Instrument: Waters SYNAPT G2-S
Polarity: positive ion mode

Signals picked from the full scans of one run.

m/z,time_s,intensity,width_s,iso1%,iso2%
465.321,555,6.0e2,13,-,-
788.584,555,5.8e2,12,-,-
813.593,555,5.6e2,13,-,-
718.560,555,5.5e2,5,-,-
789.568,555,4.7e2,14,-,-
485.346,555,4.3e2,8,-,-
628.499,556,7.1e3,3,32,-
672.526,556,4.7e3,3,-,-
656.494,556,3.5e3,9,37,-
858.614,556,3.3e3,6,52,18
612.468,556,2.6e3,8,25,-
283.263,556,2.1e3,7,18,-
902.640,556,1.6e3,5,55,-
821.653,556,1.3e3,16,25,-
551.415,556,1.2e3,5,-,-
633.398,556,1.2e3,4,-,-
529.370,556,1.1e3,4,-,-
573.393,556,8.8e2,9,-,-
841.581,556,6.8e2,22,67,-
721.451,556,6.2e2,3,-,-
507.387,556,5.7e2,7,-,-
636.479,556,4.8e2,5,-,-
753.537,556,4.3e2,7,-,-
702.542,556,4.2e2,8,-,-
812.574,556,4.0e2,14,-,-
546.350,556,3.9e2,6,-,-
483.221,556,3.8e2,10,-,-
709.411,556,3.7e2,12,-,-
770.562,557,9.0e3,7,39,-
814.585,557,6.8e3,7,50,16
573.400,557,1.2e3,7,-,-
568.442,557,1.1e3,9,39,-
250.178,557,1.1e3,9,-,-
791.490,557,1.0e3,10,46,-
589.370,557,9.7e2,5,-,-
424.283,557,9.5e2,7,-,-
266.172,557,9.2e2,5,-,-
617.423,557,9.1e2,6,-,-
665.387,557,6.3e2,9,-,-
313.186,557,5.8e2,6,-,-
237.149,557,5.8e2,6,-,-
368.425,557,4.3e2,17,-,-
228.200,557,4.2e2,8,-,-
496.421,558,7.1e3,3,30,-
479.394,558,2.8e3,4,-,-
511.359,558,1.4e3,5,-,-
747.463,558,1.4e3,9,65,-
816.603,558,7.5e2,14,-,-
517.337,558,6.0e2,17,-,-
732.494,558,5.2e2,10,-,-
512.374,558,4.6e2,15,-,-
775.520,558,4.3e2,5,-,-
638.483,559,8.6e3,7,38,11
435.367,559,7.6e3,4,22,-
452.394,559,5.4e3,4,-,-
309.279,559,5.0e3,8,22,-
594.458,559,4.6e3,7,39,7
555.386,559,4.3e3,4,-,-
347.316,559,3.8e3,4,-,-
325.271,559,3.1e3,4,-,-
571.360,559,3.1e3,5,22,19
369.297,559,2.7e3,4,-,-
703.439,559,2.4e3,6,42,16
820.650,559,2.1e3,28,-,-
385.271,559,2.0e3,5,-,-
533.404,559,1.9e3,4,-,-
151.097,559,1.7e3,5,-,-
665.485,559,1.6e3,9,51,-
550.430,559,1.6e3,4,32,-
429.297,559,1.5e3,5,-,-
133.086,559,1.2e3,5,-,-
709.508,559,9.8e2,8,43,-
797.553,559,8.5e2,11,63,-
909.710,559,8.0e2,25,-,-
689.486,559,7.1e2,26,-,-
386.400,559,6.0e2,5,-,-
731.491,559,5.1e2,13,-,-
517.351,559,4.0e2,12,-,-
501.377,559,3.7e2,8,-,-
615.387,561,4.7e3,5,32,16
577.431,561,4.5e3,4,28,-
599.413,561,4.2e3,5,37,-
659.412,561,3.8e3,5,33,15
621.456,561,2.8e3,5,48,-
643.439,561,2.6e3,4,-,-
687.465,561,1.3e3,7,-,-
457.329,561,1.2e3,3,-,-
473.307,561,1.1e3,6,-,-
601.429,561,7.6e2,6,-,-
772.571,561,6.6e2,10,-,-
703.548,561,5.8e2,7,-,-
769.593,561,3.9e2,17,-,-
754.531,561,3.8e2,23,-,-
550.342,562,7.3e2,56,-,-
411.396,562,6.4e2,12,-,-
455.276,562,3.7e2,9,-,-
565.313,563,7.2e2,11,-,-
509.330,563,5.9e2,15,-,-
337.105,563,5.0e2,6,-,-
813.603,563,5.0e2,14,-,-
173.078,563,4.3e2,26,-,-
538.358,564,8.3e2,30,-,-
469.352,564,7.2e2,12,-,-
826.623,564,6.6e2,47,-,-
215.126,564,4.6e2,23,-,-
797.623,564,4.2e2,15,-,-
758.561,565,1.4e3,7,75,-
904.692,565,1.3e3,5,52,-
308.207,565,5.7e2,31,-,-
479.332,565,4.5e2,7,-,-
469.329,565,3.7e2,14,-,-
550.434,565,3.7e2,9,-,-
814.573,566,7.2e3,8,50,20
830.545,566,3.0e3,7,69,26
819.608,566,2.6e3,6,35,11
355.284,566,2.6e3,7,14,-
544.457,566,2.3e3,5,-,-
327.253,566,1.9e3,7,-,-
516.425,566,1.7e3,8,28,-
784.579,566,1.3e3,8,47,34
836.612,566,1.2e3,5,46,-
714.585,566,1.0e3,11,30,-
795.601,566,8.9e2,10,-,-
735.515,566,8.9e2,8,-,-
313.273,566,8.7e2,6,-,-
792.671,566,8.3e2,10,-,-
665.422,566,8.2e2,4,-,-
522.383,566,7.3e2,21,-,-
468.389,566,6.9e2,7,-,-
425.327,566,6.5e2,7,-,-
714.534,566,6.5e2,5,-,-
594.363,566,6.0e2,6,-,-
551.504,566,5.3e2,10,-,-
607.470,566,4.8e2,10,-,-
646.455,566,4.6e2,20,-,-
772.564,566,4.5e2,8,-,-
635.427,566,3.8e2,7,-,-
688.521,566,3.8e2,25,-,-
549.412,567,1.3e3,41,57,-
465.318,567,1.2e3,8,34,-
706.506,567,5.0e2,34,-,-
787.585,567,4.3e2,22,-,-
566.389,568,8.3e2,11,-,-
689.531,568,7.5e2,24,-,-
539.335,568,7.0e2,6,-,-
683.515,568,6.0e2,14,-,-
639.491,568,5.4e2,10,-,-
733.534,568,4.4e2,21,-,-
720.523,568,4.2e2,6,-,-
1008.790,568,4.0e2,27,-,-
794.598,569,1.8e3,11,-,-
523.361,569,1.6e3,4,-,-
784.587,569,1.1e3,15,-,-
750.608,569,9.2e2,12,-,-
483.369,569,9.1e2,8,-,-
357.212,569,8.3e2,32,-,-
823.312,569,6.2e2,11,-,-
665.497,569,5.7e2,8,86,-
811.581,569,4.6e2,20,-,-
698.593,569,4.3e2,21,-,-
704.554,569,3.9e2,7,-,-
774.594,570,2.5e3,6,-,-
705.503,570,7.8e2,11,-,-
957.747,570,7.8e2,7,-,-
411.308,570,6.2e2,5,-,-
724.519,570,5.8e2,10,-,-
839.293,570,5.4e2,18,66,-
523.303,570,4.9e2,6,-,-
725.522,570,4.4e2,15,-,-
737.546,570,4.1e2,5,-,-
746.598,570,3.7e2,13,-,-
730.567,571,2.7e3,4,21,-
776.622,571,1.7e3,22,48,-
481.294,571,1.2e3,7,-,-
760.569,571,5.4e2,35,-,-
732.521,571,5.2e2,10,-,-
745.536,571,5.1e2,24,-,-
686.541,573,3.7e3,5,35,-
284.295,573,2.6e3,3,-,-
539.379,573,8.6e2,49,-,-
777.543,573,7.9e2,6,-,-
680.496,573,5.7e2,12,-,-
636.468,573,4.5e2,12,-,-
598.628,573,4.4e2,79,-,-
799.561,573,4.4e2,4,-,-
781.580,573,4.3e2,19,-,-
642.515,574,4.1e3,5,39,-
758.568,574,1.3e3,26,-,-
761.561,574,5.5e2,26,76,-
577.371,574,4.3e2,16,-,-
668.617,574,3.9e2,47,-,-
187.145,574,3.9e2,41,-,-
795.593,574,3.8e2,9,-,-
485.303,574,3.6e2,27,-,-
554.462,575,4.7e3,3,34,-
598.489,575,4.4e3,4,36,-
733.516,575,3.5e3,4,-,-
962.741,575,7.7e2,8,-,-
820.632,575,6.7e2,6,-,-
663.453,575,5.2e2,40,-,-
